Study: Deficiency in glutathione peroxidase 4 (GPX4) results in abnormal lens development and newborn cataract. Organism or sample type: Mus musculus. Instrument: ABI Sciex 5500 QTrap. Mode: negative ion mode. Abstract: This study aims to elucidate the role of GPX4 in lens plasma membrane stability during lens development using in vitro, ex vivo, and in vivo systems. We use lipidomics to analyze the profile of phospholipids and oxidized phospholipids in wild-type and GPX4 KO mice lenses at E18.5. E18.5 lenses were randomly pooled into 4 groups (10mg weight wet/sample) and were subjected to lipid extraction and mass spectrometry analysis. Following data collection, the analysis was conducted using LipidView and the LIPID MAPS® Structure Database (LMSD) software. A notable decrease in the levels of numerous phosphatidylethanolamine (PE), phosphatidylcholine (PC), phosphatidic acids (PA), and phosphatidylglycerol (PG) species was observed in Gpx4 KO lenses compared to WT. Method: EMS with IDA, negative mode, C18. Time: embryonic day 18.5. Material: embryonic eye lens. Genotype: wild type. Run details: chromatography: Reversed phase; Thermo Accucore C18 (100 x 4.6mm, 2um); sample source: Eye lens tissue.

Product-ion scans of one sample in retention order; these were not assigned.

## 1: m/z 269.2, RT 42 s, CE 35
248.5 999
228.4 534
164.3 472
182.3 265
184.4 262
204.5 258
160.3 241
224.4 234
116.3 200
250.4 176

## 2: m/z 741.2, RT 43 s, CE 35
389.9 999
496.6 999
488.4 865
304.3 846
464.5 826
552.7 749
720.6 711
350.4 653
434.4 634
450.4 634

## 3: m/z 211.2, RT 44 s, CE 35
190.3 999
166.4 885
170.3 502
172.4 461
182.4 389
155.5 359
146.4 326
116.2 239
211.3 191
142.3 182

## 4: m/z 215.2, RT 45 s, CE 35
156.4 999
155.3 133
194.5 128
130.6 83
158.4 83
157.8 50
195.0 44

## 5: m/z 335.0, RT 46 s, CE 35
314.4 999
294.3 333
210.4 308
274.3 260
316.4 243
182.4 232
230.4 198
190.4 179
128.3 168
204.5 140

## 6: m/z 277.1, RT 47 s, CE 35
192.4 999
256.4 542
216.4 495
236.3 457
208.3 411
212.8 288
213.6 288
232.2 262
188.6 229
228.4 199

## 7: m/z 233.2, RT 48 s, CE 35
214.4 999
186.4 160
233.5 119
204.3 116
132.3 82
212.6 73
148.4 39
110.4 36
128.4 31
172.2 31

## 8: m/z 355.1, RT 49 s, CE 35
334.4 999
314.4 650
204.3 426
230.4 415
210.3 285
336.3 274
304.6 260
266.3 256
248.4 166
232.4 159

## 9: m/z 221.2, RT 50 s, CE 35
156.3 999
154.2 752
132.4 724
176.4 500
180.4 450
192.5 443
136.3 302
200.6 232
112.3 169
174.8 162

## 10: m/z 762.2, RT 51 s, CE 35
561.3 999
563.2 684
762.2 395
441.6 176
509.9 176
475.6 150
390.6 144
499.7 144
340.6 128
409.6 128

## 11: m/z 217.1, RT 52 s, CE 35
152.4 999
196.3 683
112.4 413
156.4 406
176.5 391
132.3 308
198.5 285
189.3 270
170.6 248
128.2 173

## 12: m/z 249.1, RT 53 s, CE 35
228.3 999
164.3 500
204.4 466
116.5 416
220.2 167
178.2 150
130.3 133
140.3 133
156.4 133
184.9 67

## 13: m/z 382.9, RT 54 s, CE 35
362.4 999
322.4 630
342.4 609
298.3 577
238.3 438
258.3 305
296.5 235
302.4 224
278.1 198
171.4 187

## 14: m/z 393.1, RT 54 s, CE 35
332.4 999
372.4 632
248.2 566
352.4 434
172.4 411
312.2 397
304.6 331
306.4 309
268.4 176
176.4 169

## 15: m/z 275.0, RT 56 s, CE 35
254.4 999
234.4 531
170.4 305
214.2 291
232.4 268
190.3 237
210.2 188
226.4 180
162.4 177
230.2 171

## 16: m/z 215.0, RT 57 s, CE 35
156.3 999
157.2 452
194.3 436
155.4 412
126.4 127
158.1 40

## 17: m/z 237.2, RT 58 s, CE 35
216.5 999
132.1 892
134.0 829
152.2 510
200.5 468
196.5 404
192.2 297
170.8 255
148.2 191
135.4 170

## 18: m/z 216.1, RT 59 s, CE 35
155.4 999
156.4 319
157.4 249
128.4 105
171.2 54
195.2 51
170.2 48
167.2 38

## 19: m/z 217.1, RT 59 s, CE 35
152.5 999
156.4 934
196.4 684
189.6 644
176.2 434
168.4 421
148.4 329
132.2 315
188.4 289
126.3 237

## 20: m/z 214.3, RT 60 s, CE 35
155.4 999
214.5 110
156.3 95

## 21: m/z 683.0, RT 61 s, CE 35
682.7 999
498.5 715
478.4 593
376.3 479
314.3 422
428.5 406
596.5 398
458.5 390
662.5 382
496.6 333

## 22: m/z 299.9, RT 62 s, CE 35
299.5 999
126.2 352
239.4 305
197.5 279
279.2 226
112.2 221
300.2 100
281.4 68
171.6 42
195.8 32

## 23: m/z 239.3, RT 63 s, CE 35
198.4 999
194.4 787
174.7 608
218.5 538
178.5 500
154.4 494
170.4 342
190.5 342
148.2 250
130.4 228

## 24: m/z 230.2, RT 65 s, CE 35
132.2 999
209.4 385
230.5 315
189.5 230
211.5 176
185.5 134
167.5 112
169.4 112
181.2 107
127.4 96

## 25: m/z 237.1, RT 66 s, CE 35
216.6 999
170.4 508
152.2 377
192.4 311
208.3 303
132.1 237
196.7 229
176.9 213
200.4 180
172.3 147

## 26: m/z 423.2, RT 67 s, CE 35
298.3 999
382.6 416
320.5 313
342.4 313
322.4 265
318.2 248
278.3 243
402.4 221
213.6 216
362.3 167

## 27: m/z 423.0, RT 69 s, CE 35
362.4 999
402.4 982
298.3 965
318.5 572
322.3 572
278.5 538
358.4 521
213.5 418
338.3 393
382.4 376

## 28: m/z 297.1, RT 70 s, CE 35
232.2 999
276.3 627
256.2 483
297.2 246
188.5 237
170.5 229
192.4 212
236.5 195
164.2 186
112.4 178

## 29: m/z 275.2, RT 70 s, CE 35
254.5 999
170.3 763
234.4 763
228.2 500
190.3 390
171.0 272
232.4 254
214.5 227
120.6 200
176.5 200

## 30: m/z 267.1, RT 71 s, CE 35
246.4 999
226.4 810
178.0 434
216.6 304
202.5 289
162.5 275
206.3 260
154.4 174
166.3 174
182.4 174

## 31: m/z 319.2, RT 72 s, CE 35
298.4 999
278.3 584
194.4 568
214.3 386
144.4 352
254.4 335
166.2 233
198.3 187
186.2 176
300.4 165

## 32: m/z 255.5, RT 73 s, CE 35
157.2 999
155.3 826
255.4 679
171.5 426
194.5 266
210.9 253
152.3 186
146.4 160
148.8 160
126.3 120

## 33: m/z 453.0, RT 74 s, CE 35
328.5 999
392.4 991
412.4 921
432.4 677
348.3 503
308.5 449
352.5 449
364.5 441
302.5 370
434.3 362

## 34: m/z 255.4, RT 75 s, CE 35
214.4 999
170.4 672
194.3 672
157.1 591
255.2 398
234.5 367
142.3 336
236.8 336
155.3 296
155.8 265

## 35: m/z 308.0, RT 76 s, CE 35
134.1 999
178.3 177
267.2 148
247.5 126
243.4 89
289.0 89
215.3 72
279.5 59
107.1 42
207.4 42

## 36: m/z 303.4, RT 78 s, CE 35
196.4 999
154.4 405
238.4 401
242.1 367
303.4 359
218.4 354
282.3 346
283.4 320
166.6 205
256.4 201

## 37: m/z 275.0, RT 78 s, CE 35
254.5 999
232.4 689
190.4 551
256.6 396
230.4 310
160.5 293
214.7 276
142.3 259
233.6 259
228.6 241

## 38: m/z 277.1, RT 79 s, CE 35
192.2 999
256.5 428
213.6 387
232.7 375
236.4 345
212.3 333
192.6 309
216.3 274
228.5 268
164.4 256

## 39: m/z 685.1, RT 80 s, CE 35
370.4 999
664.6 968
540.5 937
500.3 843
386.5 750
400.5 750
624.6 718
414.4 687
416.7 687
406.4 656

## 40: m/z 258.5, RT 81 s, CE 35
258.3 999
174.3 348
154.4 297
218.4 185
238.4 183
198.4 142
194.4 128
192.4 114
170.4 108
196.5 85

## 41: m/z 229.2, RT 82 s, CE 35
208.4 999
182.3 454
164.4 412
180.4 315
160.5 303
188.3 297
229.3 297
166.3 224
142.3 182
210.5 176

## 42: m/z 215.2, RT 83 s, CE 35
156.3 999
155.4 534
215.5 472
166.6 244
196.4 137
187.1 76
194.2 61
154.1 53

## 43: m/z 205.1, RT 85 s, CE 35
164.4 999
116.3 345
120.2 285
184.4 250
158.5 190
186.3 143
177.7 131
140.3 119
176.5 95
156.2 48

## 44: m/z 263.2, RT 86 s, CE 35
242.3 999
222.4 631
199.3 189
150.0 184
214.3 179
182.1 174
176.2 158
214.9 152
202.2 142
194.1 137

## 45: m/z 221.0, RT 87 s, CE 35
156.4 999
200.2 530
154.3 428
176.3 387
155.2 306
136.2 265
202.2 183
152.5 143
180.5 143
192.2 122

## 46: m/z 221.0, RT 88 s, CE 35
156.2 999
192.3 894
154.2 883
176.5 715
174.7 557
180.4 452
200.4 389
172.5 294
112.8 284
136.3 273

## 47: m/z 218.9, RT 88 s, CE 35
172.4 999
154.3 250
171.4 91
198.7 58
156.4 55

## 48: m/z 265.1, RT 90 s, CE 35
244.6 999
220.7 841
204.3 526
110.4 326
122.3 284
224.4 273
160.4 221
178.2 221
194.4 221
216.4 221

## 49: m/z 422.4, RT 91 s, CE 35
422.4 999
402.5 508
298.4 418
248.4 354
362.6 239
318.3 222
354.3 192
164.4 175
278.5 162
171.2 154

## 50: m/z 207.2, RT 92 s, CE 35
162.2 999
162.9 316
178.5 222
118.2 203
166.4 170
186.4 141
160.4 118
146.2 90
142.3 85
134.3 75

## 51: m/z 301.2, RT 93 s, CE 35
263.2 999
301.3 649
264.3 562
196.4 462
265.2 431
280.3 406
282.6 406
262.4 400
260.3 393
232.4 331

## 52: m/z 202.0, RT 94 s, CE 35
164.2 999
155.4 357
166.3 232
165.9 98
183.2 71

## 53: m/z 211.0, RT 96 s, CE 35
174.3 999
172.5 721
152.2 716
166.4 253
190.3 195
170.5 169
142.3 160
150.2 126
156.4 114
182.2 109

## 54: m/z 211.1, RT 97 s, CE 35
172.5 999
142.2 731
190.5 700
152.2 513
170.3 377
146.4 358
116.3 210
145.0 210
182.4 202
150.3 187

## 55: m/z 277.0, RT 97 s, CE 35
150.3 999
258.4 295
256.4 258
236.4 242
216.4 215
148.3 161
208.0 129
123.0 113
171.6 113
192.3 107

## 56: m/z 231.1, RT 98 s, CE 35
162.2 999
162.9 765
210.3 382
102.4 361
118.6 319
104.0 191
182.3 127
186.5 106
172.5 64

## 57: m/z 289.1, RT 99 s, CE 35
152.3 999
204.4 377
248.3 362
268.4 340
244.4 296
228.4 289
130.6 222
144.1 155
134.3 133
183.1 133

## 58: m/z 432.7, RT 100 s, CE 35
432.5 999
412.4 591
352.4 464
392.5 382
308.6 305
372.4 301
171.4 230
364.6 200
288.3 193
328.4 186

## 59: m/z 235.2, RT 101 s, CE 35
174.4 999
214.4 197
194.1 141
120.3 122
206.4 113
102.1 103
188.6 103
166.3 85
170.2 81
192.6 75

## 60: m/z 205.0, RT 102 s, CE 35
158.4 999
186.3 136

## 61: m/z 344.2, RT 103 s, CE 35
303.4 999
323.6 841
239.3 578
185.5 543
297.4 543
275.5 456
171.9 403
183.8 315
325.7 280
259.2 263

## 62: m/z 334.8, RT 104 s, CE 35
334.4 999
314.4 368
230.4 257
294.3 124
210.3 83
316.3 76
266.3 75
306.5 63
270.3 60
202.4 53

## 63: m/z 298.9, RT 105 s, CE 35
298.1 999

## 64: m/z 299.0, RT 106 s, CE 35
298.2 999
299.5 24

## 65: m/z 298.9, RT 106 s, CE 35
298.2 999

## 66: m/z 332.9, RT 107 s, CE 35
312.5 999
171.4 880
228.4 354
208.4 261
206.4 247
230.3 192
272.4 186
292.2 186
248.5 163
182.4 160

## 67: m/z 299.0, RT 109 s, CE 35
298.2 999

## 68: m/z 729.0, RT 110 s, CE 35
728.6 999
544.5 606
668.6 503
524.4 407
584.5 407
414.4 331
708.9 331
516.6 317
484.5 296
566.5 289

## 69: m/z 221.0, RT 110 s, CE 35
176.5 999
180.5 716
148.1 679
136.3 660
154.3 641
200.5 622
192.6 509
172.5 358
152.6 226
184.4 226

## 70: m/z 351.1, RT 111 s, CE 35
330.4 999
310.5 822
226.2 336
246.3 332
206.4 278
290.4 221
302.4 177
176.5 162
332.5 157
306.6 151

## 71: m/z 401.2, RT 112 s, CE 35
360.4 999
340.4 920
380.5 608
320.4 504
316.4 364
332.3 364
296.4 326
300.4 316
276.3 309
256.5 306

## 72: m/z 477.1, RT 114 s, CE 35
332.4 999
436.4 636
456.4 630
312.4 520
376.4 472
396.4 458
352.3 397
416.4 397
392.4 390
356.4 328

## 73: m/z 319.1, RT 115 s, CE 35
298.4 999
278.5 377
116.3 235
234.3 200
144.2 146
166.2 146
214.3 146
258.3 111
196.8 107
168.5 89

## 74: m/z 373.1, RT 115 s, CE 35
332.4 999
248.4 895
312.4 883
352.5 652
308.4 408
228.4 360
304.4 323
292.2 274
242.3 231
167.0 219

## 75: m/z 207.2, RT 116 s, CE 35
162.3 999
171.4 717
166.2 420
178.3 355
118.3 224
186.3 224
162.9 210
207.4 210
188.5 181
204.2 152

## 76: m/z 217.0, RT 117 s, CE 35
152.5 999
196.4 942
176.4 691
156.4 576
188.5 554
168.4 508
170.4 445
166.5 405
132.2 331
198.5 314

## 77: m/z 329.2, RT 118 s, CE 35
308.3 999
268.4 565
228.6 495
248.4 469
288.5 426
181.1 408
210.5 400
260.4 374
274.5 356
198.0 287

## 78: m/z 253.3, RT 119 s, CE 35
214.6 999
148.3 957
232.3 794
206.5 711
110.2 602
164.2 547
188.5 492
192.2 479
224.5 356
144.9 342

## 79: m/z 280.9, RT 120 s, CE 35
260.3 999
240.4 453
232.4 364
216.4 344
220.4 265
204.5 245
192.6 239
164.4 229
196.3 218
172.2 208

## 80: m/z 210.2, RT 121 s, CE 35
171.4 999
155.4 80
172.4 35

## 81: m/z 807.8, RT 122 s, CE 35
513.5 999
400.5 444
451.4 296
496.5 296
807.9 222
747.7 185
354.6 148
381.5 148
530.5 148
464.9 111

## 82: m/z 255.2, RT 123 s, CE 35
170.4 999
208.5 500
214.6 500
255.5 500
210.7 430
194.3 370
166.4 344
234.3 344
186.2 301
152.3 198

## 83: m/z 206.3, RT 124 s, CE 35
206.2 999
162.3 663
118.3 179
185.3 156
165.6 133
161.4 117
160.4 105
178.4 105
166.3 101
137.6 86

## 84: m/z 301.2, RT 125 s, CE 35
260.4 999
196.4 874
280.3 511
198.2 488
216.3 477
254.5 443
146.5 420
240.3 409
214.7 352
176.5 273

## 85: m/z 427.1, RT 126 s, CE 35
406.4 999
340.5 694
386.5 694
366.6 685
322.6 656
342.5 599
300.4 552
302.3 513
346.4 399
298.3 380

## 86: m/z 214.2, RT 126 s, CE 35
155.4 999
156.6 74
157.1 71

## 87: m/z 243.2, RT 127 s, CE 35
222.3 999
182.5 635
197.7 466
178.6 432
180.4 339
130.4 288
224.0 178
128.3 144
199.2 144
196.7 135

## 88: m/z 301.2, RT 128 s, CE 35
260.5 999
280.2 848
240.4 553
232.5 410
196.3 360
220.5 360
282.5 309
254.4 302
198.4 295
259.4 295

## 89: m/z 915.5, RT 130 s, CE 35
452.6 999
438.4 769
319.5 461
492.7 410
559.5 128
478.3 102
342.3 77
347.8 77
592.9 77
725.6 77

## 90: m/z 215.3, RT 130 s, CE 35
156.4 999
215.4 753
157.4 646
155.3 200
154.1 46

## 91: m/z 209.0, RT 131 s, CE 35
172.5 999
130.4 723
188.5 322
180.4 224
136.2 208
133.6 203
164.4 193
190.4 166
144.5 156
154.3 151

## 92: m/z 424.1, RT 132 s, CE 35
172.5 999
171.5 549
214.5 518
146.3 500
250.4 493
213.4 487
335.5 443
403.5 443
206.5 431
383.4 431

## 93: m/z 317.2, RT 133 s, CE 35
228.6 999
276.4 661
296.4 428
212.5 421
232.6 375
244.7 270
192.6 210
198.9 203
256.4 203
270.5 203

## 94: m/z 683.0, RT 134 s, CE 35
682.7 999
582.5 550
558.3 507
478.6 478
498.5 463
394.4 420
602.5 405
474.6 376
354.6 362
518.6 362

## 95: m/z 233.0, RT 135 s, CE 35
214.2 999
212.3 130
186.5 109
204.4 67
192.3 53
148.3 43
196.2 39
160.4 36
172.2 35
166.2 32

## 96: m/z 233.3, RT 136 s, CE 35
214.3 999
233.4 546
166.0 402
186.4 278
128.4 258
192.3 237
212.4 144
204.0 124
184.4 93
215.8 72

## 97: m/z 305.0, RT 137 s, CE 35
220.4 999
264.4 718
244.3 566
284.3 368
182.7 285
180.5 253
236.3 216
204.2 193
224.1 193
222.2 184

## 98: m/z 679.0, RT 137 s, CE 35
678.7 999
454.4 463
514.4 404
658.5 364
384.4 284
462.4 278
510.6 251
534.7 238
638.7 232
424.3 225

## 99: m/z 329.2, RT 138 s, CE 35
235.5 999
308.5 515
220.5 444
288.4 258
166.4 252
310.7 214
268.5 208
248.4 177
236.2 140
204.5 121

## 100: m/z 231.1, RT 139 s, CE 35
184.4 999
210.4 729
140.4 462
190.5 235
166.4 195
162.3 160
182.3 148
142.3 110
154.4 107
116.3 104

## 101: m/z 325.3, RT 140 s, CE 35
325.5 999
196.4 281
197.5 232
183.2 84
182.2 77
239.9 49

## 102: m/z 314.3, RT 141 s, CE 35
267.6 999
314.3 580
295.5 502
314.7 264
293.3 229
293.8 208
112.2 190
146.4 173
225.1 151
170.4 134

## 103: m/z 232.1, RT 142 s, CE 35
185.4 999
129.3 43
155.3 41
187.2 32

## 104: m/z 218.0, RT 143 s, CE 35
171.5 999
155.4 139
156.0 50

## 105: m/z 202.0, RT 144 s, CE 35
164.2 999
166.3 417
202.2 136
183.4 105
165.2 70

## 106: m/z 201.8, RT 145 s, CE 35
164.1 999
166.2 347
202.2 298
165.2 122
166.9 67

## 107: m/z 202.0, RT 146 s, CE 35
164.1 999
166.3 470
157.5 55

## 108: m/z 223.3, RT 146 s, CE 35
223.1 999
205.2 829
182.3 138
202.5 119
116.4 105
120.1 97
154.2 32

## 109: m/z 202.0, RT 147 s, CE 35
164.2 999
166.2 445
164.9 178

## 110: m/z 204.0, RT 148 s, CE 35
166.2 999
168.1 428
185.4 291
167.2 262
157.4 208
127.1 202
143.2 196
145.6 178
117.2 119
115.9 101

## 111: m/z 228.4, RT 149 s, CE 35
228.2 999
167.3 136
208.3 125
166.6 118
210.3 87
182.2 77
170.5 73
180.1 70
183.6 59
183.1 56

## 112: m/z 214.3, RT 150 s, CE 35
155.4 999
214.4 255
197.8 69

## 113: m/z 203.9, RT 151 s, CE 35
166.2 999
168.1 332
143.2 96
168.8 82
184.8 79
135.4 39
127.3 34
117.3 32

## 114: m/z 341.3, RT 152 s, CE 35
300.4 999
320.4 954
216.3 891
236.4 826
280.4 355
294.6 291
256.4 210
260.3 210
322.5 205
238.3 195

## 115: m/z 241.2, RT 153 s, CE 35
196.4 999
132.4 989
149.9 571
200.4 513
158.3 447
220.3 428
154.3 400
192.6 343
130.2 228
160.2 219

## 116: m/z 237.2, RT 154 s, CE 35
216.4 999
152.4 390
200.6 356
132.3 235
172.3 189
208.6 189
196.2 184
192.5 132
218.4 132
237.5 132

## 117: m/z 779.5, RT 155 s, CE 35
482.2 999
743.4 749
779.8 687
322.4 562
389.9 531
470.5 531
448.5 500
520.4 500
655.6 500
409.3 437

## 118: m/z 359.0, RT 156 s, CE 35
318.4 999
338.5 713
254.3 411
298.2 256
230.5 250
312.5 177
232.5 108
226.5 95
154.3 89
146.3 85
